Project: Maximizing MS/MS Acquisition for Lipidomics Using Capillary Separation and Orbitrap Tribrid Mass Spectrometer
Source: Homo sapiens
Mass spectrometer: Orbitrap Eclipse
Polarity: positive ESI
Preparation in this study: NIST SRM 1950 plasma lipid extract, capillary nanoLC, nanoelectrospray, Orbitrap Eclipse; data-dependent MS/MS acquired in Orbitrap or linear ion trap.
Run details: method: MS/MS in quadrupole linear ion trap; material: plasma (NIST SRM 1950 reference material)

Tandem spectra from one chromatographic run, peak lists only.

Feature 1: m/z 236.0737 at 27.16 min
Peak m/z,norm. int.
55.9761,0.08
56.9701,0.41
57.9940,0.14
71.0950,0.03
76.9730,0.08
88.9571,0.03
95.0601,0.40
101.0140,0.02
104.0480,0.10
105.0680,0.10
109.0780,0.02
115.0160,0.03
123.0880,0.03
123.9991,0.03
133.1420,0.04
135.0490,0.04
141.0100,0.49
142.9661,0.02
149.1830,0.02
158.9720,0.03
164.0591,0.02
176.0741,0.02
179.0361,0.11
180.0450,0.33
190.1810,0.03
218.1961,0.04
219.0620,1.00
219.8240,0.02

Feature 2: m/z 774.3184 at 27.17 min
Peak m/z,norm. int.
71.0311,0.01
74.0100,0.01
104.0770,0.01
146.9190,0.04
184.1091,0.26
185.0990,0.06
186.1330,0.02
314.0131,0.01
316.3531,1.00
385.2510,0.01
387.2600,0.06
390.3200,0.02
571.5710,0.03
593.5330,0.06
717.6170,0.04

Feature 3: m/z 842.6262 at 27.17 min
Peak m/z,norm. int.
71.0651,0.03
85.0461,0.02
85.9910,0.15
104.0700,0.01
125.0040,0.02
146.9590,0.09
184.0211,1.00
185.0820,0.01
186.0990,0.01
637.5160,0.06
659.5800,0.35
660.2210,0.01
783.5411,0.53
784.1400,0.02
842.6260,0.13

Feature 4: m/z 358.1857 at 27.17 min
Peak m/z,norm. int.
54.9110,0.09
55.9521,0.02
57.0860,0.05
67.0281,0.02
69.0400,0.02
71.0220,0.04
73.0420,0.07
81.0421,0.05
83.1160,0.05
85.0240,0.04
90.9510,0.06
95.0250,0.03
96.0291,0.01
97.0780,0.03
99.0701,1.00
100.0910,0.42
123.1061,0.04
148.9430,0.03
177.0470,0.03
202.1091,0.02
207.1201,0.04
224.0701,0.02
226.0710,0.08
238.1890,0.02
269.0640,0.02
270.1820,0.17
325.0270,0.03
341.2300,0.11

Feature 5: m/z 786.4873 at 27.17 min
Peak m/z,norm. int.
99.0460,0.01
183.9370,1.00
502.4330,0.04
506.4360,0.03
524.4930,0.08
603.6870,0.04

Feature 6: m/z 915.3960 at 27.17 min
Peak m/z,norm. int.
88.0940,0.10
104.1020,0.02
142.1580,1.00
184.0741,0.13
184.7850,0.02
252.2520,0.02
305.9600,0.02
314.2530,0.02
315.3720,0.02
341.2960,0.02
355.2080,0.02
409.3070,0.02
444.8140,0.02
504.7570,0.02
520.1890,0.03
532.4570,0.02
555.4560,0.02
569.6620,0.02
589.7870,0.02
597.6440,0.02
603.6470,0.02
611.9320,0.02
649.1170,0.02
655.5471,0.05
720.6450,0.02
721.2060,0.02
831.2790,0.02
837.5900,0.02

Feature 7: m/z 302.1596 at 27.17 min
Peak m/z,norm. int.
54.9380,0.06
68.8980,0.02
81.0860,0.02
93.0390,0.04
95.0450,0.05
98.9140,1.00
102.1390,0.09
105.1290,0.02
106.8980,0.02
109.0781,0.02
111.1431,0.02
120.9410,0.03
122.9730,0.03
125.1121,0.03
133.0250,0.02
141.1660,0.08
163.0840,0.05
182.8330,0.02
202.2210,0.03
203.2491,0.03
213.1050,0.12
225.1070,0.02
228.2031,0.02
267.1870,0.03
283.9771,0.02
284.3070,0.02
285.0560,0.02
302.1551,0.25

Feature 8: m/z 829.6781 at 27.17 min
Peak m/z,norm. int.
86.0511,0.10
87.0311,0.01
124.9260,0.02
146.9950,0.05
184.1201,1.00
185.1281,0.21
186.1391,0.06
608.6060,0.02
626.7050,0.02
647.5670,0.02
648.6110,0.58
649.2180,0.04
772.5710,0.23
773.1460,0.01

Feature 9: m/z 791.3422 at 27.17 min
Peak m/z,norm. int.
71.0531,0.01
86.1000,0.05
104.0810,0.01
125.0290,0.02
184.0580,0.72
185.0260,0.10
314.3810,0.27
315.3271,1.00
316.2910,0.98
316.8881,0.02
610.5311,0.02
652.5590,0.08
734.5051,0.03
775.3201,0.01
776.3831,0.43

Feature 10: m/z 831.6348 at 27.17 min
Peak m/z,norm. int.
71.0240,0.01
86.0920,0.12
125.0830,0.01
146.9841,0.19
184.0670,0.47
185.0870,0.02
186.1221,0.01
203.1650,0.01
341.3611,0.06
489.2840,0.04
627.5781,0.08
649.5790,1.00
773.5490,0.31

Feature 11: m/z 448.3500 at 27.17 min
Peak m/z,norm. int.
57.0261,0.37
70.9821,0.26
72.9870,0.26
74.0200,0.12
83.1021,0.13
86.1200,0.10
91.0930,0.13
99.0650,0.15
133.1420,0.07
149.0540,1.00
150.0571,0.51
150.8920,0.08
166.9930,0.33
170.9940,0.09
199.1550,0.21
223.2371,0.11
225.0920,0.12
279.1720,0.07
328.0800,0.11
342.9440,0.17
343.9621,0.12
359.2061,0.10
360.9680,0.37
361.6610,0.08
362.0840,0.49
413.4470,0.13
430.2390,0.13
430.6801,0.11

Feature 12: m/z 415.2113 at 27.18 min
Peak m/z,norm. int.
56.9421,0.01
72.9561,0.05
74.0220,0.03
84.9830,0.03
91.0240,0.06
92.0800,0.03
103.9970,0.01
111.0550,0.02
119.0670,1.00
123.1610,0.03
129.1510,0.03
133.0910,0.03
134.0691,0.01
135.0130,0.03
135.9010,0.01
146.9721,0.02
151.0150,0.07
151.9961,0.03
177.0600,0.05
202.1510,0.04
215.8860,0.04
216.2770,0.03
255.1160,0.01
344.9420,0.04
346.0580,0.11
360.3071,0.02
380.3070,0.02
398.0240,0.02

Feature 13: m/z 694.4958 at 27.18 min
Peak m/z,norm. int.
109.1310,0.05
116.0291,0.05
140.9640,0.04
161.1370,0.06
184.0250,0.13
185.2390,0.07
186.0380,0.04
264.1960,0.05
340.3300,0.08
341.3331,0.06
422.1940,0.04
423.4610,0.05
426.7730,0.05
427.0940,0.05
431.2590,0.05
438.3350,0.06
495.2610,0.60
495.7840,0.04
551.3650,1.00
553.4221,0.08
565.3881,0.05
570.5750,0.96
571.4080,0.05
607.0820,0.05
607.4451,0.69
607.8010,0.08
630.5001,0.07
663.5100,0.36

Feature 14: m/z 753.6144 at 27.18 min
Peak m/z,norm. int.
86.0761,0.04
87.1141,0.01
124.9891,0.02
183.9951,1.00
185.0051,0.29
186.0921,0.11
570.6500,0.11
572.5590,0.04
696.6091,0.03

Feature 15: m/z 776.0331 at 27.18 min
Peak m/z,norm. int.
71.0491,0.01
74.0181,0.01
104.1260,0.01
184.1490,0.03
315.3720,0.93
316.3060,1.00

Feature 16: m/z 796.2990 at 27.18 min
Peak m/z,norm. int.
125.1200,0.06
184.0040,1.00
482.4280,0.02
613.5710,0.01

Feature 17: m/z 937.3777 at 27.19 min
Peak m/z,norm. int.
80.9320,0.15
86.0141,0.17
104.0791,0.23
163.0021,0.12
164.0990,0.83
184.0610,0.77
196.9590,0.24
268.1021,0.12
279.8900,0.12
283.9001,0.18
290.2620,0.16
295.2401,0.16
298.1060,0.12
315.3470,0.27
325.0901,0.36
326.0330,0.14
333.8891,0.17
378.3071,0.17
392.3290,0.15
392.7460,0.17
393.3241,0.21
401.2811,0.21
505.7650,0.21
665.2911,0.11
773.0480,0.12
796.3881,1.00
808.9480,0.11
937.3700,0.52

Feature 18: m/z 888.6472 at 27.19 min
Peak m/z,norm. int.
86.0181,0.11
104.1291,0.02
125.0571,0.03
163.0340,0.02
184.0990,1.00
242.0161,0.08
259.9610,0.04
282.2301,0.02
283.1591,0.01
286.0460,0.10
314.2150,0.02
339.2650,0.02
342.3011,0.04
362.8051,0.01
443.3920,0.02
447.2541,0.04
464.8541,0.02
478.3580,0.02
499.2400,0.02
502.2620,0.11
502.6680,0.03
504.5060,0.02
506.3770,0.10
524.1170,0.02
562.3430,0.01
580.3130,0.02
603.4001,0.02
628.6210,0.02

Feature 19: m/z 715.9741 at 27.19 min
Peak m/z,norm. int.
184.0920,0.13
356.7310,0.43
357.1650,0.11
383.4171,0.11
384.6960,0.62
385.0610,0.32
398.8280,0.18
399.6760,0.40
400.6730,0.13
426.7560,1.00
427.1941,0.16
440.8670,0.16
441.9240,0.29
468.8560,0.85
469.2671,0.20
483.8420,0.50
484.8020,0.14
510.9890,0.83
514.9191,0.52
521.9250,0.16
537.0110,0.26
542.7880,0.29
549.7510,0.12
563.7991,0.23
564.8640,0.22
578.9140,0.65
591.9171,0.27
605.9540,0.38

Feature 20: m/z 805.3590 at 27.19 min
Peak m/z,norm. int.
70.9520,0.03
86.1020,0.12
95.1290,0.02
109.1360,0.02
142.0041,0.04
146.9430,0.15
184.0520,1.00
185.0120,0.19
186.0421,0.03
267.3290,0.02
313.3420,0.03
440.1490,0.03
495.3520,0.11
496.2120,0.14
551.3380,0.12
552.3021,0.20
582.5380,0.02
600.6970,0.05
607.4130,0.04
608.4420,0.22
621.4180,0.04
621.7500,0.05
622.1210,0.05
622.5651,0.93
663.4590,0.03
664.4910,0.10
745.4661,0.02
746.5680,0.38

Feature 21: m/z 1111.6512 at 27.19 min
Peak m/z,norm. int.
95.1260,0.11
110.9680,0.16
114.0070,0.23
123.1410,0.13
149.0090,0.33
156.2000,0.25
202.1760,0.18
212.1480,0.10
233.2160,0.10
299.0710,0.34
309.0640,0.12
314.2451,0.40
325.3331,0.24
338.3290,1.00
338.7531,0.17
355.0460,0.14
415.3721,0.17
445.2010,0.14
449.1770,0.25
465.3900,0.17
508.4401,0.25
562.8800,0.12
685.3160,0.12
813.3600,0.17
887.4810,0.11
968.8800,0.19
1013.5580,0.12
1033.9611,0.13

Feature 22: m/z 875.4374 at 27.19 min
Peak m/z,norm. int.
95.0700,0.01
102.1341,0.86
104.0611,0.05
105.0981,0.02
125.0181,0.03
162.8930,0.03
184.1060,1.00
185.0680,0.24
186.0100,0.11
187.0861,0.02
268.9550,0.01
273.1620,0.01
305.8350,0.02
379.2520,0.02
464.4150,0.02
465.4990,0.01
466.3370,0.01
534.1490,0.02
575.4240,0.01
692.6450,0.02
767.7210,0.01
774.2030,0.01
787.2340,0.01
816.6790,0.01

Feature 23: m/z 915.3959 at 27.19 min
Peak m/z,norm. int.
88.0090,0.18
119.0540,0.14
126.9650,0.12
142.0361,1.00
143.0930,0.48
144.1920,0.51
167.0230,0.17
181.0580,0.19
184.1070,0.28
184.9370,0.18
199.8830,0.12
240.2260,0.19
284.0530,0.13
313.9770,0.13
319.2640,0.19
341.1201,0.29
350.8970,0.17
419.1170,0.13
506.2190,0.16
527.2350,0.36
575.9481,0.22
633.8900,0.18
649.5290,0.43
650.5300,0.28
773.5131,0.43
785.2570,0.11
832.6690,0.26
857.1591,0.17

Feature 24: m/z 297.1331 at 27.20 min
Peak m/z,norm. int.
54.9231,0.49
56.9701,0.30
69.0340,0.21
71.0300,0.15
72.9851,0.17
75.0230,0.07
81.0270,0.31
83.0240,0.14
85.0630,0.11
91.0490,0.39
93.0460,0.14
95.0300,0.14
97.0550,0.19
107.0181,0.06
109.0091,0.10
111.1240,0.11
121.0410,0.15
123.0101,0.08
133.0091,0.15
135.1330,0.10
139.1740,0.09
225.0140,0.37
226.0440,0.19
227.0721,1.00
229.0940,0.21
279.1530,0.08
281.1310,0.22
282.9780,0.29

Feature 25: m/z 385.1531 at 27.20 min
Peak m/z,norm. int.
56.9801,0.08
73.0721,0.16
90.9870,0.17
121.0940,0.08
149.0060,0.16
150.8610,0.07
159.1820,0.07
161.8450,0.13
166.9660,0.15
217.9831,0.10
221.1521,0.09
221.9601,0.08
222.9800,0.27
224.9990,0.68
225.8421,0.12
226.2830,0.14
227.0460,1.00
227.9830,0.07
229.1700,0.07
238.7931,0.10
239.1911,0.10
240.1010,0.07
241.1120,0.34
245.9940,0.17
298.1441,0.07
300.2150,0.10
300.9170,0.15
331.0990,0.31

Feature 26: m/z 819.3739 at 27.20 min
Peak m/z,norm. int.
71.0730,0.03
85.0611,0.02
86.0951,0.11
87.0601,0.02
125.0710,0.01
146.9470,0.08
184.0830,1.00
185.0800,0.17
614.5571,0.08
614.9141,0.01
635.6840,0.02
636.6671,0.23
637.2330,0.03
759.4540,0.02
760.6060,0.42
761.2690,0.02

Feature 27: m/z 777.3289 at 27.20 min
Peak m/z,norm. int.
71.0160,0.01
73.9691,0.01
85.0910,0.01
86.1140,0.01
104.0190,0.01
147.1131,0.01
184.0620,0.12
185.0851,0.03
186.0110,0.03
314.3450,0.13
315.3770,0.45
316.3221,1.00
317.3290,0.78
387.3260,0.02
388.3701,0.02
760.3370,0.13

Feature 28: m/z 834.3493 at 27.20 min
Peak m/z,norm. int.
125.0370,0.02
146.9270,0.05
184.1250,1.00
314.3840,0.17
315.3321,0.01
629.5621,0.03
651.5710,0.14
774.3260,0.04
775.5411,0.06

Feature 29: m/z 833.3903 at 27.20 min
Peak m/z,norm. int.
71.0350,0.02
87.0850,0.02
91.0470,0.01
124.9720,0.02
146.9391,0.19
184.1010,0.66
184.9990,0.11
225.1771,0.01
284.9611,0.01
299.0080,0.02
300.0860,0.02
314.3450,0.51
341.3161,0.03
342.3180,0.03
355.0670,0.04
356.0320,0.03
359.0591,0.01
469.2861,0.02
506.3810,0.01
628.5500,0.10
649.5530,0.14
650.1461,0.05
650.5480,1.00
651.1600,0.04
773.8030,0.02
774.1660,0.02
774.5311,0.45
775.0850,0.03

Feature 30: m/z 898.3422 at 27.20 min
Peak m/z,norm. int.
104.0750,0.02
125.0290,0.71
143.0200,0.02
184.0190,1.00
242.0211,0.03
248.9000,0.02
278.2010,0.04
285.9120,0.02
291.9950,0.03
375.2040,0.02
393.0370,0.02
462.9300,0.03
464.2660,0.03
464.6620,0.03
480.3160,0.03
532.9551,0.02
552.0690,0.03
612.7420,0.02
662.7810,0.04
677.2841,0.05
715.5830,0.50
724.4610,0.03
750.3741,0.03
797.1110,0.03
813.9140,0.03
817.4360,0.03
834.3200,0.02
838.3611,0.03
